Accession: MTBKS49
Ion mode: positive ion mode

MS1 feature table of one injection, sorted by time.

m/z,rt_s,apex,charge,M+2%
199.927,130,9.2e1,-,-
423.936,130,8.2e1,-,-
410.891,130,7.9e1,-,-
283.011,130,7.9e1,-,-
344.920,130,7.0e1,-,-
285.898,130,6.5e1,-,-
380.932,130,6.1e1,-,-
517.906,130,6.0e1,-,-
408.887,130,5.9e1,-,-
244.939,130,5.9e1,-,-
518.933,130,5.7e1,-,-
486.841,130,4.9e1,-,-
168.968,130,4.9e1,-,-
293.940,130,4.8e1,-,-
307.463,130,4.6e1,-,-
500.830,130,4.1e1,-,-
325.927,130,3.9e1,-,-
409.891,130,3.8e1,-,-
499.848,130,3.8e1,-,-
481.821,130,3.7e1,-,-
622.826,130,3.7e1,-,-
580.800,130,3.6e1,-,-
335.923,130,1.3e2,-,-
481.928,130,1.2e2,-,-
235.006,130,8.5e1,-,-
507.965,130,7.6e1,1,30
527.934,130,5.6e1,-,-
242.461,130,4.9e1,-,-
109.983,130,4.6e1,-,-
289.899,130,4.6e1,-,-
499.834,130,4.4e1,-,-
353.935,130,4.3e1,-,-
623.825,130,4.1e1,-,-
223.491,130,3.7e1,-,-
456.955,131,5.5e1,-,-
321.046,131,9.5e1,-,-
323.041,131,4.4e1,-,-
254.161,132,4.9e1,-,-
384.834,132,4.5e1,-,-
182.962,134,7.1e1,-,-
140.994,135,1.3e2,-,-
147.933,135,4.3e1,-,-
383.844,135,3.9e1,-,-
140.953,136,6.8e1,-,-
286.140,136,5.7e1,-,-
381.841,136,3.5e1,-,-
382.844,137,4.2e1,-,-
140.951,139,6.2e1,-,-
119.960,139,3.4e1,-,-
154.967,140,8.5e1,-,-
178.990,140,4.5e1,-,-
208.058,140,4.2e1,-,-
508.198,141,6.3e1,-,-
193.000,141,4.2e1,-,-
339.058,141,3.7e1,-,-
305.120,142,8.6e1,-,-
321.094,142,8.2e1,-,-
281.045,143,3.4e1,-,-
355.050,144,7.5e1,-,-
291.084,144,4.8e1,-,-
306.042,144,4.2e1,-,-
275.111,145,4.4e1,-,-
128.952,146,6.1e1,-,-
114.960,146,7.6e1,-,-
147.934,147,5.3e1,-,-
384.843,147,4.6e1,-,-
384.834,147,3.6e1,-,-
100.961,148,4.1e1,-,-
395.193,148,3.7e1,-,-
177.053,150,5.1e1,-,-
124.041,150,4.1e1,-,-
178.993,150,3.7e1,-,-
196.062,150,8.3e1,-,-
463.961,151,3.6e1,-,-
223.060,151,3.5e1,-,-
206.001,152,4.9e1,-,-
382.842,153,4.3e1,-,-
116.961,154,4.0e1,-,-
385.110,155,4.8e1,-,-
117.103,155,3.5e1,-,-
256.043,155,5.3e1,-,-
386.839,156,3.6e1,-,-
140.995,156,1.2e2,-,-
137.965,156,6.5e1,-,-
380.842,156,5.3e1,-,-
429.133,156,3.8e1,-,-
142.005,156,3.7e1,-,-
182.963,157,7.0e1,-,-
281.048,157,3.8e1,-,-
382.169,157,3.6e1,-,-
133.976,158,5.3e1,-,-
149.934,159,6.1e1,-,-
139.988,160,8.5e1,-,-
383.839,160,3.9e1,-,-
125.966,160,6.0e1,-,-
206.045,161,1.1e2,-,-
186.982,164,8.9e1,-,-
140.994,165,1.2e2,-,-
140.952,165,8.3e1,-,-
382.839,165,4.3e1,-,-
